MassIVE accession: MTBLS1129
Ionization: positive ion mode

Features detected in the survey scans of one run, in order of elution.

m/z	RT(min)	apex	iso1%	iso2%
944.288	3.35	3.5e3	-	-
870.412	3.36	7.4e3	-	-
536.282	3.36	6.4e3	66	-
746.522	3.36	6.1e3	70	-
832.801	3.36	3.8e3	-	-
896.219	3.36	3.2e3	-	-
869.815	3.36	7.4e3	30	-
703.271	3.36	7.3e3	113	-
725.010	3.36	6.5e3	115	-
690.620	3.36	6.1e3	95	-
527.704	3.36	5.1e3	69	-
527.954	3.36	5.0e3	49	-
277.188	3.36	3.8e3	-	-
724.843	3.36	3.3e3	209	-
877.606	3.36	3.2e3	-	-
869.607	3.36	3.2e3	-	-
870.012	3.37	9.7e3	-	-
870.214	3.37	8.4e3	-	-
594.295	3.37	6.6e3	87	-
870.608	3.37	3.4e3	-	-
942.395	3.37	1.4e4	84	-
594.546	3.37	8.1e3	-	-
641.249	3.37	6.0e3	105	-
792.056	3.37	3.9e3	102	-
587.997	3.38	5.0e3	78	-
705.799	3.38	3.3e3	-	-
709.156	3.39	4.2e3	-	-
589.326	3.39	3.6e3	-	-
736.156	3.39	3.3e3	139	-
587.828	3.39	3.2e3	168	-
726.915	3.39	1.8e4	46	-
726.663	3.39	1.2e4	127	-
656.156	3.39	7.5e3	-	-
830.352	3.39	7.2e3	-	-
819.690	3.39	7.1e3	61	-
655.954	3.39	6.9e3	-	-
736.398	3.39	5.6e3	-	-
656.353	3.39	5.4e3	-	-
819.435	3.39	4.9e3	141	-
922.615	3.39	4.3e3	-	-
968.548	3.39	4.2e3	164	-
830.453	3.40	6.5e3	-	-
933.058	3.40	6.0e3	-	-
733.913	3.40	4.5e3	-	-
755.143	3.40	3.9e3	-	-
655.753	3.40	3.8e3	-	-
589.525	3.40	3.4e3	-	-
991.374	3.41	5.9e3	-	-
625.147	3.41	4.3e3	-	-
830.659	3.41	4.1e3	-	-
881.221	3.41	3.9e3	-	-
624.948	3.41	3.8e3	-	-
991.499	3.41	3.7e3	-	-
809.911	3.41	3.6e3	101	-
922.730	3.41	3.4e3	-	-
733.661	3.41	3.3e3	131	-
744.675	3.41	5.1e3	50	-
655.340	3.41	4.5e3	-	-
933.177	3.41	4.2e3	-	-
732.389	3.41	4.1e3	58	-
744.924	3.41	4.1e3	-	-
922.504	3.42	5.1e3	-	-
584.350	3.42	3.3e3	82	-
614.579	3.42	4.6e3	-	-
614.327	3.42	3.3e3	103	-
203.063	3.43	8.7e3	-	-
388.193	3.43	7.5e3	46	-
805.786	3.43	4.0e3	-	-
842.997	3.43	1.1e4	-	-
842.198	3.43	6.3e3	81	-
678.694	3.43	3.8e3	-	-
842.602	3.44	1.7e4	-	-
842.400	3.44	1.5e4	23	-
842.802	3.44	1.5e4	-	-
805.386	3.44	7.2e3	-	-
805.189	3.44	5.8e3	-	-
805.589	3.44	5.7e3	-	-
850.190	3.44	3.5e3	-	-
804.982	3.44	3.3e3	73	-
632.663	3.45	4.5e3	58	-
758.997	3.45	3.6e3	-	-
759.588	3.45	3.3e3	-	-
759.194	3.45	4.5e3	-	-
759.396	3.45	4.0e3	-	-
638.014	3.46	4.2e3	144	-
632.832	3.46	3.8e3	-	-
176.553	3.46	3.5e3	-	-
615.897	3.46	3.2e3	-	-
615.704	3.46	3.5e3	-	-
615.904	3.46	3.2e3	-	-
760.661	3.47	1.4e4	52	-
760.407	3.47	9.2e3	150	-
648.742	3.47	4.8e3	-	-
648.539	3.47	4.7e3	-	-
562.918	3.47	4.3e3	-	-
703.644	3.47	4.2e3	-	-
563.118	3.48	6.9e3	-	-
563.323	3.48	5.2e3	-	-
469.433	3.48	4.6e3	51	-
469.265	3.48	3.6e3	93	-
600.305	3.48	3.5e3	-	-
881.222	3.48	3.2e3	-	-
720.792	3.48	4.2e3	74	-
701.816	3.48	3.9e3	35	-
304.248	3.49	9.0e3	19	-
610.323	3.49	5.3e3	91	-
814.426	3.49	4.6e3	-	-
272.933	3.50	8.4e3	-	-
610.577	3.50	6.8e3	-	-
813.427	3.50	6.1e3	163	-
878.850	3.50	3.2e3	47	-
331.209	3.50	7.8e3	13	-
668.371	3.50	3.7e3	-	-
98.984	3.51	5.1e3	-	-
183.077	3.51	3.5e3	-	-
316.057	3.52	1.8e4	-	-
280.099	3.52	7.4e3	-	-
151.035	3.52	7.0e3	-	-
185.022	3.52	6.3e3	-	-
255.942	3.53	1.7e4	-	-
763.432	3.53	8.0e3	51	-
623.123	3.54	6.4e3	-	-
622.922	3.54	6.4e3	-	-
622.723	3.54	4.3e3	-	-
623.325	3.54	4.1e3	-	-
778.406	3.54	3.7e3	64	-
611.347	3.54	3.3e3	-	-
171.148	3.54	1.5e4	10	-
679.362	3.54	6.2e3	31	-
620.255	3.54	5.4e3	61	-
687.134	3.54	4.6e3	-	-
686.941	3.54	4.2e3	-	-
778.398	3.54	3.8e3	63	-
679.855	3.54	3.7e3	52	-
686.932	3.55	4.0e3	-	-
724.697	3.55	4.0e3	109	-
544.028	3.55	3.8e3	39	-
888.224	3.55	5.5e3	76	-
719.373	3.55	4.5e3	81	-
621.394	3.55	3.6e3	58	-
678.776	3.56	2.3e4	-	-
848.215	3.56	2.2e4	6	-
847.964	3.56	2.2e4	66	-
678.972	3.56	1.5e4	-	-
710.984	3.56	1.3e4	-	-
678.371	3.56	1.3e4	-	-
847.711	3.56	1.2e4	59	-
260.166	3.56	1.2e4	17	-
888.478	3.56	1.1e4	68	-
888.725	3.56	1.1e4	-	-
711.183	3.56	1.1e4	-	-
711.383	3.56	8.4e3	-	-
679.178	3.56	8.2e3	-	-
710.781	3.56	6.5e3	33	-
686.361	3.56	5.5e3	-	-
857.451	3.56	4.6e3	62	-
718.571	3.56	3.6e3	-	-
718.772	3.56	3.4e3	-	-
898.215	3.56	3.4e3	-	-
854.213	3.56	3.2e3	-	-
648.765	3.56	7.6e3	60	-
686.161	3.56	5.9e3	-	-
711.582	3.56	4.2e3	-	-
686.562	3.56	3.7e3	-	-
853.816	3.56	3.5e3	-	-
854.011	3.56	3.2e3	-	-
594.291	3.57	4.0e3	115	-
792.049	3.57	3.6e3	127	-
629.791	3.57	3.3e3	-	-
779.405	3.57	1.5e4	131	-
594.539	3.57	5.2e3	37	-
643.412	3.57	4.0e3	68	-
457.267	3.58	9.4e3	29	-
733.823	3.60	8.6e3	80	-
665.420	3.60	4.0e3	65	-
613.343	3.60	2.4e4	59	-
760.661	3.60	2.0e4	48	-
760.409	3.60	1.1e4	140	-
725.844	3.60	1.0e4	79	-
717.861	3.60	6.6e3	80	-
489.558	3.60	5.6e3	71	-
489.887	3.60	4.9e3	-	-
471.582	3.60	4.8e3	83	-
970.422	3.60	4.6e3	108	-
736.837	3.60	4.4e3	82	-
716.371	3.60	3.8e3	-	-
282.907	3.60	3.8e3	-	-
255.942	3.61	1.6e4	-	-
236.168	3.61	4.1e3	-	-
633.844	3.61	6.0e3	81	-
998.499	3.61	3.8e3	-	-
687.432	3.62	4.2e3	80	-
295.048	3.62	3.7e3	-	-
607.553	3.62	3.2e3	44	-
149.060	3.62	1.4e4	-	-
646.574	3.63	1.3e4	-	-
647.074	3.63	4.6e3	-	-
233.202	3.64	1.2e4	-	-
646.322	3.64	8.9e3	105	-
861.430	3.64	4.2e3	132	-
